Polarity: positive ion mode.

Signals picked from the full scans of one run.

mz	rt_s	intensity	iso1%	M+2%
605.587	970	3.5e1	-	-
243.890	970	3.2e1	-	-
514.529	970	2.1e1	-	-
142.998	970	1.6e1	-	-
163.988	970	1.4e1	-	-
407.345	970	1.4e1	-	-
507.470	970	1.4e1	-	-
170.102	970	1.3e1	-	-
393.292	970	1.2e1	-	-
228.200	970	1.1e1	-	-
550.535	970	5.1e1	-	-
538.534	970	4.8e1	-	-
636.636	970	4.2e1	-	-
603.567	970	2.3e1	-	-
142.971	970	1.8e1	-	-
614.497	970	1.6e1	-	-
606.597	971	6.2e1	-	-
608.618	971	5.2e1	-	-
534.502	971	3.9e1	-	-
638.656	971	3.8e1	-	-
623.637	971	3.1e1	-	-
546.506	971	2.8e1	-	-
611.613	971	1.3e1	-	-
165.993	971	1.3e1	-	-
564.558	971	5.9e1	52	-
650.651	971	4.1e1	-	-
610.628	971	3.7e1	-	-
522.515	971	3.4e1	-	-
539.541	971	2.9e1	-	-
551.549	971	2.5e1	-	-
170.993	971	1.0e1	-	-
540.552	972	4.7e1	-	-
650.666	972	3.3e1	-	-
577.561	972	2.4e1	-	-
506.470	972	1.6e1	-	-
661.648	972	1.5e1	-	-
671.624	972	1.1e1	-	-
109.521	972	1.0e1	-	-
241.891	972	3.5e1	-	-
102.133	972	3.2e1	-	-
600.545	972	2.7e1	-	-
652.661	972	2.7e1	-	-
215.134	972	9.8e0	-	-
550.543	973	4.8e1	-	-
184.988	973	4.5e1	-	-
616.576	973	4.2e1	-	-
596.627	973	3.9e1	-	-
662.669	973	3.6e1	45	78
494.823	973	2.2e1	-	-
113.016	973	1.8e1	-	-
593.582	973	3.8e1	-	-
644.627	973	3.7e1	-	-
624.646	973	3.6e1	-	-
621.617	973	2.8e1	-	-
545.492	973	1.9e1	-	-
113.020	973	1.9e1	-	-
145.976	973	1.9e1	-	-
480.451	973	1.9e1	-	-
689.686	973	1.6e1	-	-
384.340	973	1.3e1	-	-
716.208	973	1.2e1	-	-
699.655	973	1.1e1	-	-
124.088	973	1.1e1	-	-
604.581	974	5.2e1	-	-
146.983	974	5.0e1	-	-
537.528	974	2.0e1	-	-
391.299	974	1.5e1	-	-
618.606	974	5.5e1	-	-
522.499	974	3.4e1	-	-
560.517	974	2.6e1	-	-
101.011	974	1.2e1	-	-
662.651	975	3.2e1	-	-
628.211	975	2.8e1	-	-
522.508	975	2.7e1	-	-
141.000	975	2.5e1	-	-
149.029	975	1.6e1	-	-
691.694	975	1.4e1	-	-
548.529	975	3.5e1	-	-
646.628	975	3.2e1	66	-
102.086	975	2.1e1	-	-
680.683	975	1.9e1	-	-
507.479	975	1.4e1	-	-
634.624	976	4.9e1	-	-
579.571	976	3.4e1	-	-
678.694	976	2.2e1	-	-
679.686	976	1.9e1	-	-
339.351	976	1.7e1	-	-
562.537	976	3.8e1	-	-
243.885	976	2.0e1	-	-
284.914	976	1.5e1	-	-
566.570	977	5.9e1	-	-
336.326	977	3.2e1	-	-
607.599	977	3.2e1	-	-
630.597	977	3.0e1	-	-
589.551	977	2.2e1	-	-
494.810	977	1.3e1	-	-
716.713	977	1.0e1	-	-
146.986	977	5.4e1	-	-
536.524	977	4.1e1	-	-
609.627	977	2.4e1	-	-
413.268	977	2.1e1	-	-
657.595	977	1.0e1	-	-
606.282	978	4.3e1	-	-
660.647	978	3.0e1	-	-
635.629	978	2.9e1	-	-
549.519	978	2.8e1	-	-
672.649	978	2.5e1	-	-
587.557	978	1.2e1	-	-
141.002	978	2.8e1	-	-
583.602	978	2.2e1	-	-
702.691	978	2.1e1	-	-
547.529	978	1.5e1	-	-
629.571	978	1.5e1	-	-
716.181	978	1.4e1	-	-
615.581	978	1.3e1	-	-
969.685	978	1.1e1	-	-
618.600	979	5.2e1	52	-
622.626	979	4.1e1	-	-
714.697	979	1.5e1	-	-
927.244	979	1.1e1	-	-
639.198	979	3.5e1	-	-
644.619	979	2.4e1	-	-
929.222	979	1.5e1	-	-
524.521	980	4.3e1	48	-
648.643	980	4.1e1	-	-
496.487	980	2.8e1	-	-
520.497	980	1.9e1	-	-
513.527	980	1.1e1	-	-
564.548	980	4.9e1	-	-
562.529	980	4.3e1	-	-
601.557	980	1.6e1	-	-
673.655	980	1.6e1	-	-
504.446	980	1.1e1	-	-
100.017	980	1.0e1	-	-
675.671	981	1.5e1	-	-
142.994	981	1.4e1	-	-
139.994	981	4.8e1	-	-
596.611	981	4.6e1	-	-
646.624	981	3.8e1	-	-
616.590	981	3.5e1	-	-
480.452	981	1.0e1	-	-
608.610	982	5.1e1	-	-
534.515	982	2.8e1	-	-
520.483	982	2.8e1	-	-
704.707	982	2.0e1	-	-
112.522	982	1.4e1	-	-
599.625	982	9.6e0	-	-
146.984	982	5.3e1	-	-
548.526	982	2.9e1	-	-
413.275	982	2.0e1	-	-
678.705	982	1.9e1	-	-
579.577	983	2.8e1	-	-
649.646	983	2.3e1	-	-
690.706	983	2.3e1	-	-
113.967	983	2.0e1	-	-
145.960	983	2.0e1	-	-
692.697	983	2.0e1	-	-
229.142	983	1.1e1	-	-
182.978	983	6.3e1	-	-
580.579	983	6.3e1	-	-
629.195	983	1.4e1	-	-
140.965	983	1.2e1	-	-
338.345	984	6.3e1	-	-
582.594	984	5.0e1	-	-
512.518	984	3.3e1	-	-
630.586	984	3.0e1	-	-
619.589	984	2.4e1	-	-
645.633	984	2.3e1	-	-
549.520	984	1.9e1	-	-
632.614	984	4.4e1	-	-
143.966	984	3.4e1	-	-
652.684	984	3.2e1	-	-
243.885	984	2.4e1	-	-
688.684	984	2.2e1	-	-
498.497	984	2.2e1	-	-
631.596	984	2.0e1	-	-
105.958	984	1.9e1	-	-
576.553	985	5.3e1	54	-
588.553	985	3.5e1	-	-
602.569	985	3.2e1	-	-
665.674	985	2.2e1	-	-
553.556	985	2.2e1	-	-
793.563	985	2.1e1	-	-
528.513	985	1.4e1	-	-
930.235	985	1.0e1	-	-
514.539	985	1.0e1	-	-
273.176	985	2.9e1	-	-
605.583	985	2.8e1	-	-
676.689	985	2.4e1	-	-
594.180	985	2.1e1	-	-
365.116	985	1.2e1	-	-
113.970	986	1.9e1	-	-
507.479	986	1.4e1	-	-
182.982	986	6.1e1	-	-
338.351	986	5.9e1	-	-
582.604	986	4.8e1	-	-
603.569	986	2.2e1	-	-
595.157	986	1.8e1	-	-
719.715	986	1.0e1	-	-
552.553	987	4.3e1	-	-
595.603	987	3.2e1	-	-
658.639	987	3.0e1	-	-
656.212	987	2.8e1	-	-
534.502	987	2.7e1	-	-
635.626	987	2.5e1	-	-
598.633	987	1.7e1	-	-
526.536	987	3.4e1	-	-
618.150	987	2.6e1	-	-
642.585	987	1.8e1	-	-
492.455	987	1.1e1	-	-
564.556	988	4.4e1	-	-
610.622	988	3.8e1	-	-
630.599	988	3.1e1	-	-
512.528	988	2.8e1	-	-
149.936	988	1.0e1	-	-
596.621	988	3.5e1	-	-
453.790	988	2.9e1	-	-
496.488	988	2.2e1	-	-
113.017	988	1.2e1	-	-
578.574	989	6.2e1	-	-
143.966	989	2.8e1	-	-
638.663	989	2.6e1	-	-
494.814	989	2.0e1	-	-
560.523	989	2.2e1	-	-
728.702	989	1.8e1	-	-
399.318	989	1.3e1	-	-
564.545	990	4.6e1	-	-
567.563	990	2.6e1	-	-
532.491	990	1.6e1	-	-
102.094	990	1.6e1	-	-
527.534	990	1.4e1	-	-
594.596	990	5.2e1	-	-
538.540	990	4.6e1	-	-
552.545	990	4.6e1	-	-
622.626	990	4.3e1	-	-
621.607	990	3.0e1	-	-
511.507	990	1.3e1	-	-
688.657	991	1.8e1	-	-
555.578	991	1.4e1	-	-
620.611	991	5.2e1	-	-
652.672	991	2.8e1	-	-
324.334	992	6.2e1	-	-
562.544	992	4.3e1	-	-
624.638	992	3.3e1	-	-
589.541	992	2.1e1	-	-
613.525	992	1.8e1	-	-
604.579	992	4.2e1	-	-
578.567	992	4.1e1	-	-
614.578	992	3.0e1	-	-
616.587	992	2.5e1	-	-
217.105	992	1.5e1	-	-
661.499	992	1.3e1	-	-
642.605	993	2.3e1	-	-
391.289	993	2.3e1	-	-
569.576	993	2.2e1	-	-
615.546	993	1.5e1	-	-
521.491	993	1.4e1	-	-
113.968	993	1.3e1	-	-
532.478	993	2.2e1	-	-
633.611	993	1.9e1	-	-
584.607	993	1.7e1	-	-
563.540	993	1.6e1	-	-
691.695	993	1.4e1	-	-
600.533	993	1.3e1	-	-
149.029	993	1.3e1	-	-
102.098	993	1.1e1	-	-
338.345	994	5.5e1	-	-
608.607	994	5.0e1	-	-
223.993	994	1.9e1	-	-
558.508	994	1.4e1	-	-
124.089	994	1.1e1	-	-
229.146	994	1.1e1	-	-
618.596	994	4.8e1	-	-
568.580	994	4.2e1	-	-
676.662	994	3.1e1	-	-
607.594	994	2.6e1	-	-
663.659	994	1.8e1	-	-
677.702	994	1.3e1	-	-
250.182	994	1.1e1	-	-
582.605	995	4.4e1	55	-
636.639	995	3.6e1	-	-
510.512	995	2.5e1	-	-
110.018	995	2.1e1	-	-
690.693	995	1.8e1	-	-
693.694	995	1.3e1	-	-
598.616	995	1.1e1	-	-
593.590	995	2.8e1	-	-
506.470	995	1.8e1	-	-
466.434	995	1.2e1	-	-
629.582	995	1.2e1	-	-
544.467	995	1.0e1	-	-
604.591	996	3.8e1	-	-
184.990	996	3.0e1	-	-
619.612	996	2.2e1	-	-
406.329	996	2.2e1	-	-
552.558	996	4.6e1	-	-
609.621	996	2.9e1	-	-
605.573	996	2.4e1	-	-
688.670	996	1.7e1	-	-
525.522	996	1.7e1	-	-
612.548	996	1.7e1	-	-
572.511	996	1.3e1	-	-
536.529	997	3.7e1	-	-
588.555	997	3.2e1	-	-
567.573	997	2.3e1	-	-
110.023	997	1.9e1	-	-
670.637	997	1.8e1	-	-
539.534	997	1.4e1	-	-
526.535	997	2.8e1	-	-
610.622	997	2.6e1	-	-
498.516	998	2.2e1	-	-
675.649	998	1.3e1	-	-
558.505	999	2.0e1	-	-
603.570	999	1.7e1	-	-
598.531	999	1.2e1	-	-
480.460	999	1.1e1	-	-
167.038	999	5.5e1	-	-
678.677	999	2.5e1	-	-
522.501	999	2.4e1	-	-
621.627	999	1.9e1	-	-
617.596	999	1.6e1	-	-
540.553	1000	3.2e1	-	-
676.677	1000	2.4e1	-	-
549.520	1000	2.0e1	-	-
700.667	1000	1.5e1	-	-
521.481	1000	1.0e1	-	-
783.588	1001	4.5e1	-	-
564.562	1001	2.8e1	-	-
519.473	1001	1.5e1	-	-
600.556	1001	2.1e1	-	-
553.547	1001	1.9e1	-	-
594.604	1002	5.1e1	-	-
560.508	1002	2.2e1	-	-
554.566	1002	3.8e1	-	-
273.173	1002	3.5e1	-	-
512.516	1002	2.3e1	-	-
692.696	1002	1.9e1	-	-
569.594	1002	1.7e1	-	-
645.612	1002	1.5e1	-	-
494.465	1002	1.3e1	-	-
591.576	1003	2.2e1	-	-
672.638	1003	2.1e1	-	-
546.503	1003	1.6e1	-	-
575.524	1003	1.2e1	-	-
587.520	1003	1.0e1	-	-
538.540	1003	3.9e1	-	-
634.631	1003	3.9e1	-	-
636.641	1003	3.4e1	-	-
215.135	1003	1.8e1	-	-
143.964	1003	1.6e1	-	-
523.514	1003	1.4e1	-	-
102.131	1004	4.8e1	-	-
338.346	1004	4.7e1	-	-
670.624	1004	1.7e1	-	-
558.498	1004	1.4e1	-	-
590.561	1004	3.6e1	-	-
616.578	1004	3.1e1	-	-
644.612	1004	2.7e1	-	-
139.988	1004	2.3e1	-	-
691.694	1004	1.5e1	-	-
509.493	1004	1.2e1	-	-
564.559	1005	4.3e1	-	-
658.638	1005	2.5e1	-	-
581.585	1005	2.4e1	-	-
565.552	1005	2.1e1	-	-
184.987	1005	1.7e1	-	-
589.548	1005	1.7e1	-	-
534.507	1005	2.5e1	-	-
597.607	1005	2.0e1	-	-
102.081	1005	1.9e1	-	-
112.017	1005	1.5e1	-	-
621.616	1006	3.1e1	-	-
510.509	1006	2.6e1	46	-
661.666	1006	1.4e1	-	-
732.745	1006	1.1e1	-	-
707.495	1006	1.0e1	-	-
617.582	1006	2.4e1	-	-
659.630	1006	1.3e1	-	-
226.961	1006	1.0e1	-	-
182.196	1007	3.4e1	-	-
607.606	1007	2.6e1	-	-
406.326	1007	2.3e1	-	-
610.639	1007	3.0e1	-	-
676.673	1007	2.6e1	-	-
158.970	1007	9.9e0	-	-
580.583	1008	5.1e1	-	-
608.606	1008	4.8e1	-	-
596.606	1008	4.2e1	-	-
548.516	1008	3.5e1	-	-
634.620	1008	3.4e1	-	-
470.485	1008	1.7e1	-	-
399.319	1008	1.6e1	-	-
578.568	1008	5.3e1	-	-
604.584	1008	4.1e1	-	-
522.515	1008	3.7e1	-	-
534.497	1008	2.4e1	-	-
586.542	1008	1.7e1	-	-
688.676	1009	2.1e1	-	-
102.076	1009	1.0e1	-	-
526.536	1010	3.1e1	-	-
